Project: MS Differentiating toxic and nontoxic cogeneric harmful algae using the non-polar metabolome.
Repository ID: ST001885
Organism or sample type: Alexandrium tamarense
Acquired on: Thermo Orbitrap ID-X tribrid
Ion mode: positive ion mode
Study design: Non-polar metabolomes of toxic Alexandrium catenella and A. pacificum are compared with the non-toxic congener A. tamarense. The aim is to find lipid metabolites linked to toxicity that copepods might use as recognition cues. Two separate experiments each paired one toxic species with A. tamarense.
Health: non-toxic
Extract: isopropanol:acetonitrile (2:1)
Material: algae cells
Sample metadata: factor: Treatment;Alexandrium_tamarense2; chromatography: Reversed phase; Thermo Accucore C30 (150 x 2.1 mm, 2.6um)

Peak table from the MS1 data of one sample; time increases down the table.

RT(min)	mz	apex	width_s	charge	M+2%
3.36	668.546	7.6e5	3	1	-
3.36	492.405	6.8e5	4	1	-
3.36	928.599	6.5e5	4	1	-
3.36	584.489	6.0e5	3	1	-
3.37	590.445	2.4e6	4	1	-
3.37	712.572	1.4e6	6	1	-
3.37	754.619	1.2e6	4	1	-
3.37	689.496	6.2e5	5	1	-
3.39	811.497	7.9e5	3	1	-
3.39	843.755	6.5e5	4	1	-
3.40	880.928	1.3e6	4	1	23
3.41	815.805	3.7e6	3	1	17
3.41	419.397	3.4e6	4	1	-
3.41	859.539	1.6e6	4	1	15
3.41	1212.213	1.4e6	3	1	33
3.41	865.579	1.3e6	4	-	-
3.42	442.473	2.9e6	6	1	-
3.42	798.588	2.4e6	13	-	-
3.42	470.504	2.1e6	5	1	10
3.42	441.453	1.7e6	6	1	-
3.42	843.646	8.2e5	4	1	-
3.44	616.461	2.0e6	4	1	9
3.44	787.693	1.1e6	7	-	-
3.44	748.572	1.0e6	6	1	-
3.44	496.509	8.9e5	5	-	-
3.45	576.484	9.3e5	4	-	-
3.45	524.540	8.1e5	3	1	-
3.46	780.620	2.0e6	3	1	13
3.46	1256.736	1.2e6	4	1	25
3.46	871.533	8.4e5	3	1	-
3.46	628.551	7.9e5	4	1	-
3.46	889.511	6.5e5	3	1	-
3.46	631.433	3.9e6	3	1	9
3.46	799.620	2.9e6	3	1	15
3.46	853.579	1.3e6	4	-	-
3.46	1005.860	9.3e5	3	1	-
3.46	636.629	8.5e5	4	1	-
3.46	842.578	8.4e5	3	1	-
3.46	582.546	7.2e5	3	1	-
3.46	650.535	6.5e5	5	1	-
3.46	624.593	6.2e5	6	-	-
3.46	668.583	6.0e5	5	-	-
3.47	824.604	5.0e6	3	1	17
3.47	760.573	1.3e6	3	1	-
3.47	698.557	9.2e5	4	1	-
3.47	899.672	9.0e5	5	1	-
3.47	566.551	8.7e5	5	1	-
3.47	563.467	7.0e5	4	1	-
3.47	1030.863	6.7e5	4	1	-
3.48	609.451	2.8e6	4	1	10
3.48	655.433	2.6e6	4	1	15
3.48	591.441	9.7e5	4	1	-
3.48	605.477	8.9e5	6	-	-
3.48	744.520	8.8e5	3	1	-
3.48	333.242	8.4e5	4	1	-
3.49	690.530	3.5e6	4	1	-
3.49	633.451	2.9e6	3	1	11
3.49	837.584	2.0e6	6	1	25
3.49	581.478	1.5e6	4	1	-
3.49	615.441	1.4e6	4	1	-
3.49	876.656	9.6e5	4	1	-
3.49	359.258	8.3e5	3	-	-
3.49	1392.968	6.9e5	3	1	43
3.49	331.227	6.3e5	3	-	-
3.50	835.568	2.0e6	7	-	-
3.50	598.504	2.0e6	4	1	74
3.50	1551.014	1.8e6	4	1	52
3.50	812.556	1.5e6	4	1	-
3.50	1416.968	1.4e6	3	1	46
3.50	718.562	9.7e5	4	1	-
3.50	703.511	7.5e5	4	-	-
3.50	594.473	6.6e5	4	1	-
3.50	788.526	6.6e5	4	-	-
3.50	523.472	6.1e5	3	1	-
3.50	663.481	5.8e5	4	-	-
3.51	1585.067	2.5e6	4	1	51
3.51	1568.041	1.5e6	3	1	45
3.51	1585.569	1.3e6	2	2	-
3.51	646.505	1.1e6	4	1	19
3.51	173.449	7.8e5	9	-	-
3.51	662.478	7.3e5	4	-	-
3.51	854.602	7.1e5	4	1	-
3.52	766.547	2.9e6	4	1	16
3.52	789.479	2.0e6	6	1	15
3.52	992.576	9.0e5	3	1	-
3.53	792.562	2.7e6	4	1	-
3.53	674.535	9.6e5	4	1	-
3.53	836.571	9.3e5	6	1	-
3.53	718.562	7.7e5	2	-	-
3.53	938.708	5.8e5	7	-	-
3.54	622.504	3.9e6	4	1	12
3.54	716.546	1.2e6	4	1	-
3.54	990.578	7.5e5	4	1	-
3.54	624.481	7.2e5	3	-	-
3.54	851.599	5.7e5	3	-	-
3.56	872.625	6.3e5	2	-	-
3.57	930.615	1.8e6	4	1	22
3.57	1099.639	8.1e5	4	1	-
3.57	750.552	6.4e5	2	-	-
3.58	842.577	1.2e6	4	-	-
3.58	843.581	1.1e6	3	-	-
3.58	614.478	1.7e6	4	1	-
3.58	576.463	1.6e6	3	-	-
3.58	762.528	1.5e6	4	1	-
3.58	812.604	1.5e6	8	1	-
3.58	821.270	1.2e6	3	-	-
3.58	736.594	1.1e6	5	1	-
3.59	956.630	1.6e6	4	1	-
3.59	750.528	1.2e6	4	1	-
3.59	588.462	1.0e6	4	-	-
3.59	808.049	1.0e6	4	-	-
3.59	822.285	6.0e5	4	-	-
3.60	173.448	1.5e6	6	-	-
3.60	1362.013	7.3e5	3	-	-
3.60	1851.096	5.9e5	5	-	-
3.61	631.433	5.0e6	4	1	-
3.61	900.560	4.7e6	5	1	19
3.61	609.451	1.9e6	4	1	-
3.61	591.441	1.4e6	4	-	-
3.61	335.258	1.1e6	3	-	-
3.61	702.509	6.1e5	4	-	-
3.62	654.509	3.0e6	4	1	9
3.62	889.576	8.4e5	5	1	-
3.62	1240.881	8.3e5	2	-	-
3.63	553.390	2.8e6	3	1	-
3.64	868.598	4.4e6	6	1	8
3.64	747.502	2.6e6	3	1	-
3.64	602.478	8.9e5	4	-	-
3.64	1265.893	5.9e5	2	1	-
3.65	618.513	4.9e6	4	1	-
3.65	632.528	2.7e6	4	1	-
3.65	604.461	1.9e6	4	1	-
3.65	1495.085	1.3e6	3	1	45
3.66	966.682	4.2e6	3	1	23
3.66	698.499	1.7e6	4	1	-
3.66	758.614	1.3e6	3	1	-
3.66	768.578	1.1e6	3	1	-
3.66	333.242	1.1e6	4	1	-
3.66	726.530	7.7e5	4	1	-
3.66	886.571	7.0e5	4	1	-
3.66	1115.780	5.8e5	3	-	-
3.67	635.467	3.7e6	4	1	-
3.67	1203.845	2.0e6	3	1	46
3.67	547.403	1.7e6	4	1	-
3.67	1198.889	1.4e6	3	1	29
3.67	617.457	1.4e6	3	1	-
3.67	1291.909	1.3e6	3	1	54
3.67	620.489	9.9e5	10	1	-
3.67	423.431	9.4e5	8	-	-
3.67	610.577	8.6e5	9	1	-
3.67	347.222	6.8e5	4	-	-
3.67	673.423	6.3e5	3	1	-
3.68	648.523	2.9e6	3	1	-
3.68	625.444	1.5e6	10	-	-
3.68	786.625	8.8e5	4	1	-
3.68	940.687	8.7e5	6	1	-
3.68	950.672	7.3e5	3	1	-
3.69	616.494	8.0e5	4	1	-
3.69	1227.845	1.5e6	3	1	-
3.69	692.567	1.3e6	4	1	-
3.69	669.449	1.1e6	4	1	-
3.69	1222.889	1.0e6	3	1	-
3.70	659.467	3.4e6	4	1	10
3.70	697.423	1.8e6	4	1	13
3.70	641.457	1.6e6	3	1	-
3.70	956.631	1.6e6	4	1	15
3.70	1315.909	1.5e6	4	1	44
3.70	914.620	1.3e6	6	1	69
3.70	692.525	1.2e6	4	1	-
3.70	411.431	9.8e5	4	-	-
3.70	624.593	8.5e5	6	1	-
3.70	818.578	6.2e5	4	-	-
3.70	623.536	5.9e5	6	1	-
3.71	391.284	1.7e6	11	1	-
3.71	746.572	8.3e5	2	-	-
3.71	749.437	6.3e5	4	-	-
3.71	640.588	6.1e5	4	1	-
3.72	1339.909	2.5e6	4	1	42
3.72	924.692	2.4e6	4	1	13
3.72	703.505	1.7e6	4	1	-
3.72	331.227	9.5e5	4	-	-
3.72	688.491	7.1e5	5	1	-
3.72	652.624	6.3e5	8	1	-
3.72	760.588	5.7e5	4	1	-
3.73	798.588	3.1e6	6	1	-
3.73	1149.654	1.6e6	4	1	-
3.73	651.640	1.4e6	4	1	-
3.73	858.645	1.4e6	8	1	24
3.73	385.274	8.9e5	4	1	-
3.74	821.589	1.8e6	4	-	-
3.74	812.544	1.6e6	4	1	-
3.74	766.547	1.6e6	5	1	-
3.74	478.389	8.2e5	7	-	-
3.76	1044.668	3.0e6	4	1	19
3.76	717.526	2.4e6	4	1	10
3.76	792.563	1.5e6	5	1	-
3.76	436.342	9.0e5	6	-	-
3.76	626.448	6.4e5	9	-	-
3.77	838.619	1.3e6	4	1	-
3.77	1049.623	7.3e5	3	1	-
3.77	866.651	5.8e5	3	-	-
3.78	1243.909	2.8e6	2	1	32
3.78	627.460	2.3e6	3	-	-
3.78	650.536	1.5e6	3	1	-
3.78	636.520	8.5e5	3	1	-
3.78	649.423	7.6e5	2	-	-
3.79	842.650	1.0e6	4	1	-
3.79	712.572	1.0e6	4	1	-
3.79	335.258	9.6e5	3	1	-
3.79	937.586	9.2e5	3	1	-
3.79	1075.639	6.4e5	2	-	-
3.80	622.504	2.5e6	5	1	-
3.80	593.457	2.0e6	3	1	-
3.80	349.237	1.5e6	4	1	-
3.80	640.494	1.4e6	3	1	-
3.80	1433.045	1.8e6	2	1	52
3.81	576.462	5.0e6	5	1	-
3.81	824.592	1.2e6	7	-	-
3.81	881.610	1.1e6	3	1	-
3.82	807.083	1.9e6	6	-	-
3.82	794.202	1.8e6	6	-	-
3.82	808.098	1.2e6	4	-	-
3.82	795.191	8.7e5	4	-	-
3.82	173.448	8.3e5	3	-	-
3.82	200.276	6.9e5	5	-	-
3.82	687.534	6.8e5	4	-	-
3.82	1851.073	6.3e5	8	-	-
3.83	1609.184	3.9e6	3	1	42
3.83	1622.180	1.9e6	3	-	-
3.85	738.528	3.2e6	5	1	-
3.85	1612.195	9.8e5	4	-	-
3.86	173.448	2.6e6	7	-	-
3.86	1623.185	1.5e6	4	1	-
3.86	1500.168	1.4e6	2	1	66
3.86	603.481	1.3e6	7	-	-
3.86	549.488	9.9e5	5	-	-
3.87	823.588	3.6e6	8	-	-
3.88	828.635	1.4e6	3	-	-
3.89	602.478	2.1e6	7	-	-
3.89	764.544	1.6e6	4	-	-
3.89	396.420	1.5e6	4	1	-
3.90	643.472	3.5e6	3	-	-
3.90	1481.069	2.8e6	3	1	75
3.90	728.567	1.5e6	3	1	-
3.90	928.636	1.1e6	4	-	-
3.91	333.242	3.2e6	3	-	-
3.91	1343.940	2.1e6	4	1	54
3.91	768.578	1.9e6	3	1	21
3.91	744.599	1.8e6	4	1	-
3.91	385.274	1.0e6	5	-	-
3.91	782.593	7.5e5	4	-	-
3.91	622.504	2.7e6	4	-	-
3.91	573.488	1.3e6	4	-	-
3.91	726.588	1.2e6	3	1	-
3.91	644.546	8.5e5	4	-	-
3.91	852.677	7.2e5	3	1	-
3.92	349.237	2.2e6	3	1	-
3.92	699.439	1.2e6	4	1	-
3.92	705.520	1.1e6	4	1	-
3.92	726.530	8.8e5	5	1	-
3.92	702.509	6.7e5	4	-	-
3.93	728.604	1.2e6	6	-	-
3.93	650.536	1.2e6	6	-	-
3.93	652.494	7.5e5	5	-	-
3.94	768.562	3.3e6	5	1	12
3.94	588.499	2.6e6	4	1	-
3.94	624.499	1.3e6	3	1	-
3.94	765.541	6.9e5	7	1	-
3.94	570.488	6.9e5	3	-	-
3.95	635.503	8.2e5	3	1	-
3.95	718.541	5.9e5	4	-	-
3.96	982.646	3.9e6	4	1	19
3.96	839.528	2.3e6	4	1	15
3.96	471.404	6.7e5	3	1	-
3.96	862.604	6.7e5	4	1	-
3.97	383.331	1.3e6	3	1	-
3.97	816.635	9.5e5	4	1	-
3.97	488.431	7.0e5	3	1	-
3.97	1085.921	6.7e5	3	1	-
3.98	644.492	2.0e6	5	1	8
3.98	516.462	9.1e5	3	1	-
3.99	627.460	1.4e6	8	1	15
3.99	798.646	6.0e5	5	1	-
4.00	470.504	4.8e6	5	1	5
4.00	936.991	1.7e6	3	1	15
4.00	469.484	1.7e6	5	1	-
4.00	447.428	1.6e6	5	1	-
4.00	522.597	1.3e6	4	1	-
4.00	624.520	9.4e5	5	-	-
4.00	919.558	9.3e5	7	1	19
4.00	799.533	7.4e5	4	-	-
4.00	714.507	6.9e5	4	1	-
4.01	794.578	3.8e6	4	1	9
4.01	682.541	2.9e6	6	1	-
4.01	498.536	2.1e6	4	1	-
4.01	815.724	1.7e6	6	1	-
4.02	941.527	2.7e6	5	1	18
4.02	985.891	2.4e6	3	1	20
4.02	1061.922	2.1e6	4	1	33
4.02	637.483	1.4e6	5	1	-
4.02	1007.873	1.4e6	4	1	29
4.02	656.525	1.2e6	6	-	-
4.02	1083.904	6.9e5	4	1	-
4.02	791.578	6.7e5	7	-	-
4.02	285.242	6.4e5	4	-	-
4.03	633.449	3.0e6	4	1	14
4.03	561.451	2.2e6	4	1	-
4.03	860.588	2.0e6	4	1	10
4.03	653.475	1.8e6	6	1	-
4.03	822.586	1.3e6	6	1	-
4.03	882.615	1.2e6	5	1	-
4.03	1365.966	1.1e6	4	1	59
4.03	656.582	1.1e6	7	1	-
4.03	632.492	1.1e6	4	1	-
4.03	1035.906	1.0e6	4	1	29
4.03	611.467	8.0e5	4	1	-
4.03	1219.909	8.0e5	4	1	47
4.03	543.441	1.3e6	5	1	-
4.03	633.507	1.1e6	4	1	-
4.03	575.504	8.6e5	5	1	-
4.03	754.583	8.1e5	7	-	-
4.03	1193.893	7.0e5	3	1	-
4.03	634.504	6.0e5	5	-	-
4.04	744.562	2.5e6	3	1	-
4.04	763.551	1.3e6	7	1	-
4.04	1143.878	1.3e6	4	1	36
4.04	606.509	9.8e5	6	1	-
4.04	842.651	9.0e5	4	1	-
4.04	1192.754	6.0e5	4	-	-
4.05	675.534	2.0e6	3	1	-
4.05	658.508	1.6e6	3	1	-
4.05	808.651	1.4e6	3	1	-
4.05	660.520	1.3e6	5	1	13
4.05	631.491	1.0e6	4	-	-
4.05	913.586	8.7e5	3	1	-
4.05	590.478	8.6e5	7	1	-
4.05	760.557	7.6e5	6	1	-
4.06	852.635	1.1e6	5	1	25
4.06	657.528	6.4e5	7	-	-
4.06	694.562	6.3e5	4	1	-
4.07	640.494	1.4e6	5	1	-
4.07	538.556	9.1e5	6	-	-
4.08	654.567	2.0e6	7	-	-
4.08	752.604	1.6e6	5	-	-
4.08	840.586	1.1e6	3	1	-
4.08	1194.818	1.1e6	4	1	33
4.08	649.504	6.7e5	7	1	-
4.08	1624.104	5.9e5	4	1	46
4.09	604.494	3.3e6	4	1	6
4.09	817.511	2.3e6	5	1	-
4.09	1641.130	1.2e6	4	1	83
4.09	649.523	1.0e6	9	1	-
4.09	591.498	9.0e5	7	-	-
4.09	804.616	8.2e5	5	-	-
4.09	907.522	6.9e5	4	1	-
4.10	1607.077	1.2e6	4	1	59
4.10	1111.938	8.8e5	4	1	60
4.10	532.436	8.6e5	6	1	-
4.10	524.467	6.5e5	4	-	-
4.11	753.607	9.2e5	4	-	-
4.12	626.536	4.2e6	4	1	8
4.12	674.536	3.7e6	5	1	12
4.12	1499.047	3.0e6	4	1	49
4.12	676.551	1.1e6	13	1	-
4.12	655.570	8.7e5	7	1	-
4.12	834.666	7.2e5	4	1	-
4.12	592.502	5.8e5	6	-	-
4.12	747.661	5.7e5	6	-	-
4.13	648.520	2.4e6	10	-	-
4.13	669.488	2.1e6	3	1	-
4.13	451.462	2.0e6	3	1	-
4.13	359.258	1.9e6	5	-	-
4.13	609.509	1.8e6	7	1	-
4.13	375.253	1.4e6	11	1	-
4.13	385.274	1.3e6	5	1	-
4.13	696.614	8.8e5	7	1	-
4.13	360.261	8.1e5	2	-	-
4.14	679.671	1.2e6	6	1	16
4.14	652.551	7.5e5	6	-	-
4.14	774.603	6.5e5	3	-	-
4.14	600.520	6.5e5	7	-	-
4.14	794.578	4.4e6	4	-	-
4.14	731.536	2.1e6	4	1	-
4.14	588.499	2.0e6	4	1	12
4.14	752.544	1.5e6	4	1	-
4.14	780.562	9.7e5	3	1	-
4.14	173.449	8.0e5	6	-	-
4.14	663.499	7.1e5	2	1	-
4.14	392.288	6.2e5	5	-	-
4.14	778.560	5.9e5	6	-	-
4.15	1395.971	1.6e6	4	1	57
4.15	663.520	1.1e6	7	1	17
4.15	692.525	1.0e6	4	1	-
4.15	570.488	9.8e5	4	1	-
4.15	367.336	9.6e5	4	1	-
4.15	725.454	9.6e5	5	1	-
4.15	949.569	9.6e5	3	1	-
4.15	1482.064	9.5e5	3	1	50
4.15	716.525	8.3e5	4	1	-
4.15	614.486	7.7e5	3	-	-
